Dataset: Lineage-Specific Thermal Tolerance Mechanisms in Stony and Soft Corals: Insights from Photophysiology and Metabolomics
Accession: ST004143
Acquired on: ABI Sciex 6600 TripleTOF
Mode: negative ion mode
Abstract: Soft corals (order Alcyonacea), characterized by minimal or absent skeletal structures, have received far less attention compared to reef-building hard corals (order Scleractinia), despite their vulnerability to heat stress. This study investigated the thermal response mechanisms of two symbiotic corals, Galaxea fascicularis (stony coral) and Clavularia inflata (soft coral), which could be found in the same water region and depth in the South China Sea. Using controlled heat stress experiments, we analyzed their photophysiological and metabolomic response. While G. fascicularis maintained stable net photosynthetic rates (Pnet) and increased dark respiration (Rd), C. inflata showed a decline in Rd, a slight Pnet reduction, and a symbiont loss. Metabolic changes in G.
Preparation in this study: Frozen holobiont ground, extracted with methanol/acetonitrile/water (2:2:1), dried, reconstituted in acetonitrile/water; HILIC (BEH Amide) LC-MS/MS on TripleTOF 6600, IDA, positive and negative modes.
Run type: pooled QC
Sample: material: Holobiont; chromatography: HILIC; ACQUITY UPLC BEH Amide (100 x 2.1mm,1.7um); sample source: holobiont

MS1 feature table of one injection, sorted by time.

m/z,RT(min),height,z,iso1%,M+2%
95.025,0.79,2.0e6,-,-,-
137.024,0.79,1.5e6,-,-,-
532.096,0.79,1.3e6,-,-,-
150.922,0.80,9.9e6,-,-,-
392.146,0.80,5.4e6,-,-,-
1069.556,0.80,5.1e6,1,90,49
265.047,0.80,2.7e6,-,-,-
449.088,0.80,2.7e6,-,-,-
290.078,0.80,1.6e6,-,-,-
237.088,0.80,1.5e6,-,-,-
337.238,0.80,1.5e6,-,-,-
143.035,0.81,1.5e7,1,11,-
168.030,0.81,1.3e7,-,-,-
103.015,0.81,1.1e7,-,-,-
91.030,0.81,8.2e6,-,-,-
338.055,0.81,5.5e6,-,-,-
810.480,0.81,3.7e6,-,-,-
310.068,0.81,3.7e6,-,-,-
245.067,0.81,3.6e6,-,-,-
115.040,0.81,3.6e6,-,-,-
445.309,0.81,3.1e6,-,-,-
307.192,0.81,2.9e6,-,-,-
75.009,0.81,2.2e6,-,-,-
205.160,0.81,2.0e6,-,-,-
380.985,0.81,1.7e6,-,-,-
149.012,0.81,1.5e6,-,-,-
158.047,0.81,1.3e6,-,-,-
464.168,0.82,8.6e6,1,33,-
142.051,0.82,7.5e6,-,-,-
247.170,0.82,5.0e6,-,-,-
375.291,0.82,5.0e6,-,-,-
373.275,0.82,4.4e6,-,-,-
117.929,0.82,4.1e6,-,-,-
139.051,0.82,4.0e6,-,-,-
171.030,0.82,3.9e6,-,-,-
239.067,0.82,2.9e6,-,-,-
181.015,0.82,2.7e6,-,-,-
83.014,0.82,2.7e6,-,-,-
645.353,0.82,2.3e6,-,-,-
109.030,0.82,2.0e6,-,-,-
345.243,0.82,1.8e6,-,-,-
635.221,0.82,1.6e6,-,-,-
387.113,0.82,1.6e6,-,-,-
94.981,0.82,1.4e6,-,-,-
842.517,0.82,1.2e6,-,-,-
135.012,0.84,1.2e7,-,-,-
326.063,0.84,8.0e6,-,-,-
129.056,0.84,5.9e6,-,-,-
161.046,0.84,3.5e6,-,-,-
309.207,0.84,3.0e6,-,-,-
429.278,0.84,3.0e6,-,-,-
125.996,0.84,2.4e6,-,-,-
181.062,0.84,2.3e6,-,-,-
231.088,0.84,2.3e6,-,-,-
997.557,0.84,1.9e6,-,-,-
821.544,0.84,1.6e6,-,-,-
241.047,0.84,1.5e6,-,-,-
349.202,0.84,1.4e6,-,-,-
205.000,0.85,7.3e6,-,-,-
503.187,0.85,5.3e6,1,36,-
196.038,0.85,5.3e6,-,-,-
353.233,0.85,3.4e6,-,-,-
533.091,0.85,3.4e6,-,-,-
226.019,0.85,3.1e6,-,-,-
283.003,0.85,2.5e6,-,-,-
334.105,0.85,2.5e6,-,-,-
631.337,0.85,2.2e6,-,-,-
115.030,0.85,2.1e6,-,-,-
793.515,0.85,2.1e6,-,-,-
283.057,0.85,1.8e6,-,-,-
492.163,0.85,1.7e6,-,-,-
109.041,0.85,1.6e6,-,-,-
174.020,0.85,1.5e6,-,-,-
208.062,0.85,1.3e6,-,-,-
222.077,0.85,1.3e6,-,-,-
92.025,0.86,1.6e7,-,-,-
617.321,0.86,1.5e7,1,34,11
267.269,0.86,1.2e7,1,18,-
113.024,0.86,1.1e7,-,-,-
207.045,0.86,1.1e7,-,-,-
229.196,0.86,9.4e6,-,-,-
441.322,0.86,9.1e6,-,-,-
196.061,0.86,8.9e6,-,-,-
261.062,0.86,7.7e6,-,-,-
333.207,0.86,7.3e6,1,27,-
315.197,0.86,6.5e6,-,-,-
248.080,0.86,5.9e6,-,-,-
71.014,0.86,4.2e6,-,-,-
601.326,0.86,4.2e6,-,-,-
153.031,0.86,3.6e6,-,-,-
839.500,0.86,3.3e6,-,-,-
276.048,0.86,2.9e6,-,-,-
230.013,0.86,2.6e6,-,-,-
267.197,0.86,2.5e6,-,-,-
85.029,0.86,2.4e6,-,-,-
175.149,0.86,2.4e6,-,-,-
365.967,0.86,2.4e6,-,-,-
391.286,0.86,2.4e6,-,-,-
366.273,0.86,2.1e6,-,-,-
572.418,0.86,2.0e6,-,-,-
450.152,0.86,1.9e6,-,-,-
223.049,0.86,1.9e6,-,-,-
485.142,0.86,1.9e6,-,-,-
93.021,0.86,1.7e6,-,-,-
737.452,0.86,1.7e6,-,-,-
452.255,0.86,1.3e6,-,-,-
159.030,0.86,1.2e6,-,-,-
303.099,0.86,1.0e6,-,-,-
296.078,0.87,1.1e7,1,15,-
184.025,0.87,8.3e6,-,-,-
392.248,0.87,7.7e6,1,20,-
393.301,0.87,7.4e6,1,26,-
299.088,0.87,6.0e6,-,-,-
418.263,0.87,4.7e6,-,-,-
347.259,0.87,3.6e6,-,-,-
293.212,0.87,3.6e6,-,-,-
401.246,0.87,3.5e6,-,-,-
841.514,0.87,3.1e6,-,-,-
282.062,0.87,2.4e6,-,-,-
136.015,0.87,2.0e6,-,-,-
437.120,0.87,1.8e6,-,-,-
289.181,0.87,1.8e6,-,-,-
234.041,0.87,1.5e6,-,-,-
363.254,0.87,1.5e6,-,-,-
295.301,0.87,1.2e6,-,-,-
339.120,0.88,1.5e7,1,14,-
413.291,0.88,5.4e6,1,28,-
375.231,0.88,5.0e6,-,-,-
433.299,0.88,4.7e6,-,-,-
180.034,0.88,3.7e6,-,-,-
291.197,0.88,3.1e6,-,-,-
439.180,0.88,2.2e6,-,-,-
325.202,0.88,2.0e6,-,-,-
266.042,0.88,1.7e6,-,-,-
441.195,0.88,1.1e6,-,-,-
225.027,0.89,3.2e6,-,-,-
419.283,0.89,3.1e6,-,-,-
78.912,0.89,1.9e6,-,-,-
276.983,0.90,7.0e6,-,-,-
278.981,0.90,6.9e6,-,-,-
505.170,0.90,1.8e6,-,-,-
829.512,0.90,1.3e6,-,-,-
142.917,0.91,3.0e6,-,-,-
326.939,0.91,2.4e6,-,-,-
485.186,0.92,3.9e6,-,-,-
491.068,0.92,3.6e6,-,-,-
483.189,0.92,3.4e6,-,-,-
328.937,0.92,2.8e6,-,-,-
507.168,0.92,1.9e6,-,-,-
415.180,0.92,1.5e6,-,-,-
175.872,0.94,4.0e6,-,-,-
363.020,0.94,1.9e6,-,-,-
238.754,0.95,1.2e7,-,-,-
162.841,0.95,1.2e7,-,-,-
158.845,0.95,1.1e7,-,-,-
181.842,0.95,8.6e6,-,-,-
177.870,0.95,4.7e6,-,-,-
236.756,0.95,4.3e6,-,-,-
652.343,0.95,2.8e6,-,-,-
182.840,0.95,2.0e6,-,-,-
419.046,0.95,1.9e6,-,-,-
198.799,0.95,1.8e6,-,-,-
268.986,0.95,1.6e6,-,-,-
179.844,0.96,9.3e6,-,-,-
239.970,0.96,4.8e6,-,-,-
176.850,0.96,3.7e6,-,-,-
493.065,0.96,3.0e6,-,-,-
654.342,0.96,2.8e6,-,-,-
179.867,0.96,2.7e6,-,-,-
322.989,0.96,1.8e6,-,-,-
245.764,0.96,1.6e6,-,-,-
414.168,0.96,1.0e6,-,-,-
240.752,0.97,1.3e7,-,-,-
237.972,0.97,4.8e6,-,-,-
243.765,0.97,3.8e6,-,-,-
321.040,0.97,3.8e6,-,-,-
140.919,0.97,2.7e6,-,-,-
294.954,0.97,2.1e6,-,-,-
421.044,0.97,2.1e6,-,-,-
324.986,0.97,1.9e6,-,-,-
251.970,0.97,1.4e6,-,-,-
244.037,0.97,1.0e6,-,-,-
80.919,0.98,1.5e7,-,-,-
182.825,0.98,1.2e7,-,-,-
184.823,0.98,5.7e6,-,-,-
78.924,0.98,4.4e6,-,-,-
80.922,0.98,4.2e6,-,-,-
399.013,0.98,2.1e6,-,-,-
345.084,0.98,1.6e6,-,-,-
270.984,0.98,1.5e6,-,-,-
172.918,0.98,1.5e6,-,-,-
93.021,0.98,1.4e6,-,-,-
309.109,0.98,1.3e6,-,-,-
349.071,0.98,1.1e6,-,-,-
319.228,0.99,9.9e6,1,26,-
317.089,0.99,5.9e6,-,-,-
242.749,0.99,4.3e6,-,-,-
677.346,0.99,3.7e6,1,35,-
675.348,0.99,3.3e6,-,-,-
271.048,0.99,2.8e6,-,-,-
241.768,0.99,2.4e6,-,-,-
397.015,0.99,1.9e6,-,-,-
170.920,0.99,1.5e6,-,-,-
560.307,0.99,1.3e6,-,-,-
195.961,0.99,1.1e6,-,-,-
352.023,0.99,9.7e5,-,-,-
670.336,1.00,6.8e6,1,30,-
78.923,1.00,6.4e6,-,-,-
225.052,1.00,1.4e6,-,-,-
350.024,1.00,1.4e6,-,-,-
269.981,1.01,1.5e7,-,-,-
624.312,1.01,7.4e6,1,32,107
668.338,1.01,5.8e6,1,45,-
862.540,1.01,2.4e6,1,52,88
736.519,1.01,1.6e6,-,-,-
876.532,1.01,1.6e6,-,-,-
830.478,1.01,1.6e6,-,-,-
562.306,1.01,1.4e6,-,-,-
737.452,1.01,1.3e6,-,-,-
99.926,1.01,1.0e6,-,-,-
937.514,1.02,6.8e6,1,65,20
362.099,1.02,3.9e6,-,-,-
381.265,1.02,2.5e6,-,-,-
365.017,1.02,1.9e6,-,-,-
100.004,1.02,1.8e6,-,-,-
640.326,1.02,1.7e6,-,-,-
192.031,1.02,1.3e6,-,-,-
263.165,1.02,1.1e6,-,-,-
393.301,1.03,8.2e6,-,-,-
267.197,1.03,3.6e6,-,-,-
285.052,1.03,3.6e6,-,-,-
588.412,1.03,3.3e6,-,-,-
181.051,1.03,2.9e6,-,-,-
253.218,1.03,2.1e6,-,-,-
375.290,1.03,2.0e6,-,-,-
445.272,1.03,1.9e6,-,-,-
363.050,1.03,1.7e6,-,-,-
284.078,1.03,1.5e6,-,-,-
197.057,1.03,1.3e6,-,-,-
110.940,1.03,1.1e6,-,-,-
595.421,1.03,1.1e6,-,-,-
240.051,1.03,1.0e6,-,-,-
229.002,1.05,1.2e7,-,-,-
325.104,1.05,5.0e6,-,-,-
291.197,1.05,4.7e6,-,-,-
293.212,1.05,4.3e6,-,-,-
434.258,1.05,3.0e6,-,-,-
171.049,1.05,2.9e6,-,-,-
136.948,1.05,2.3e6,-,-,-
496.158,1.05,2.2e6,-,-,-
649.236,1.05,1.8e6,-,-,-
146.000,1.05,1.5e6,-,-,-
1070.559,1.05,1.4e6,-,-,-
307.094,1.05,1.3e6,-,-,-
297.244,1.05,1.3e6,-,-,-
417.241,1.06,1.5e7,1,24,-
317.212,1.06,5.7e6,1,26,-
303.233,1.06,4.5e6,-,-,-
167.035,1.06,4.0e6,-,-,-
337.239,1.06,3.8e6,-,-,-
139.938,1.06,3.4e6,-,-,-
545.389,1.06,3.2e6,-,-,-
85.029,1.06,2.4e6,-,-,-
359.223,1.06,2.3e6,-,-,-
497.168,1.06,2.1e6,-,-,-
431.257,1.06,1.8e6,-,-,-
265.148,1.06,1.7e6,-,-,-
129.970,1.06,1.6e6,-,-,-
277.217,1.06,1.4e6,-,-,-
279.233,1.06,1.4e6,-,-,-
283.264,1.07,7.6e6,1,21,-
101.024,1.07,6.8e6,-,-,-
226.072,1.07,4.8e6,-,-,-
245.067,1.07,4.0e6,-,-,-
782.615,1.07,2.6e6,-,-,-
115.040,1.07,2.4e6,-,-,-
289.181,1.07,1.7e6,-,-,-
190.051,1.07,1.2e6,-,-,-
491.142,1.08,9.3e6,1,26,-
152.996,1.08,4.9e6,-,-,-
281.249,1.08,4.3e6,-,-,-
184.062,1.08,4.2e6,-,-,-
171.067,1.08,3.9e6,-,-,-
199.061,1.08,3.9e6,-,-,-
635.221,1.08,2.3e6,-,-,-
134.036,1.08,1.6e6,-,-,-
169.015,1.08,1.6e6,-,-,-
155.071,1.08,1.3e6,-,-,-
223.036,1.08,1.2e6,-,-,-
226.987,1.08,1.2e6,-,-,-
255.233,1.09,1.2e7,1,24,-
544.386,1.09,1.1e7,-,-,-
480.381,1.09,6.6e6,1,29,-
767.264,1.09,3.5e6,1,41,-
997.556,1.09,3.1e6,1,57,-
592.362,1.09,2.2e6,-,-,-
885.483,1.09,2.1e6,1,55,-
109.030,1.09,1.9e6,-,-,-
139.040,1.09,1.9e6,-,-,-
301.218,1.09,1.6e6,-,-,-
485.141,1.09,1.6e6,-,-,-
118.965,1.09,1.6e6,-,-,-
580.222,1.09,1.4e6,-,-,-
249.077,1.09,1.3e6,-,-,-
420.141,1.09,1.3e6,-,-,-
552.228,1.09,1.3e6,-,-,-
115.004,1.09,1.1e6,-,-,-
115.030,1.09,1.0e6,-,-,-
333.207,1.10,1.2e7,1,30,-
349.202,1.10,7.7e6,-,-,-
106.041,1.10,7.7e6,-,-,-
387.148,1.10,6.4e6,1,26,-
231.088,1.10,6.0e6,-,-,-
148.004,1.10,3.7e6,-,-,-
303.074,1.10,3.4e6,-,-,-
453.370,1.10,3.1e6,-,-,-
950.671,1.10,2.9e6,-,-,-
121.017,1.10,2.8e6,-,-,-
295.228,1.10,2.8e6,-,-,-
594.239,1.10,2.7e6,1,55,-
101.320,1.10,2.6e6,-,-,-
435.315,1.10,1.8e6,-,-,-
337.104,1.10,1.7e6,-,-,-
265.083,1.10,1.7e6,-,-,-
489.137,1.10,1.7e6,-,-,-
133.052,1.10,1.7e6,-,-,-
222.060,1.10,1.5e6,-,-,-
157.015,1.10,1.4e6,-,-,-
212.093,1.10,1.4e6,-,-,-
403.227,1.10,1.2e6,-,-,-
492.164,1.10,1.1e6,-,-,-
101.024,1.11,1.2e7,-,-,-
865.514,1.11,1.1e7,1,57,24
180.030,1.11,9.7e6,-,-,-
347.259,1.11,8.8e6,-,-,-
87.020,1.11,5.9e6,-,-,-
324.040,1.11,5.8e6,-,-,-
285.073,1.11,4.7e6,-,-,-
339.218,1.11,4.6e6,-,-,-
544.255,1.11,4.3e6,-,-,-
578.347,1.11,4.0e6,-,-,-
100.999,1.11,3.7e6,-,-,-
315.197,1.11,3.2e6,-,-,-
540.991,1.11,2.3e6,-,-,-
185.046,1.11,1.9e6,-,-,-
519.173,1.11,1.9e6,-,-,-
175.015,1.11,1.9e6,-,-,-
783.619,1.11,1.6e6,-,-,-
136.999,1.11,1.5e6,-,-,-
642.215,1.11,1.4e6,-,-,-
88.004,1.11,1.4e6,-,-,-
191.083,1.11,1.3e6,-,-,-
129.056,1.12,7.6e6,-,-,-
105.046,1.12,6.2e6,-,-,-
135.020,1.12,5.2e6,-,-,-
227.165,1.12,5.2e6,-,-,-
148.052,1.12,4.9e6,-,-,-
275.202,1.12,3.7e6,-,-,-
435.203,1.12,3.6e6,-,-,-
837.482,1.12,3.5e6,1,42,-
109.942,1.12,2.4e6,-,-,-
154.051,1.12,2.1e6,-,-,-
152.035,1.12,1.9e6,-,-,-
253.093,1.12,1.6e6,-,-,-
209.050,1.12,1.6e6,-,-,-
175.051,1.12,1.5e6,-,-,-
192.067,1.12,1.5e6,-,-,-
234.041,1.12,1.2e6,-,-,-
392.110,1.12,1.2e6,-,-,-
211.073,1.12,9.8e5,-,-,-
405.323,1.13,6.0e6,-,-,-
555.272,1.13,5.9e6,1,22,-
479.106,1.13,5.0e6,-,-,-
248.582,1.13,3.2e6,-,-,-
123.979,1.13,2.6e6,-,-,-
592.328,1.13,2.6e6,-,-,-
209.118,1.13,2.4e6,-,-,-
542.989,1.13,2.4e6,-,-,-
491.187,1.13,2.4e6,-,-,-
208.000,1.13,2.3e6,-,-,-
608.322,1.13,2.1e6,-,-,-
625.269,1.13,2.0e6,-,-,-
617.322,1.13,1.8e6,-,-,-
647.368,1.13,1.8e6,-,-,-
339.084,1.13,1.7e6,-,-,-
170.011,1.13,1.7e6,-,-,-
122.028,1.13,1.7e6,-,-,-
142.051,1.13,1.5e6,-,-,-
487.280,1.13,1.4e6,-,-,-
78.959,1.13,1.4e6,-,-,-
206.046,1.13,1.4e6,-,-,-
145.015,1.13,1.3e6,-,-,-
119.025,1.13,1.2e6,-,-,-
122.000,1.14,6.1e6,-,-,-
117.929,1.14,5.5e6,-,-,-
633.353,1.14,4.2e6,-,-,-
117.046,1.14,3.2e6,-,-,-
665.395,1.14,3.0e6,1,41,-
150.998,1.14,2.9e6,-,-,-
580.326,1.14,2.6e6,-,-,-
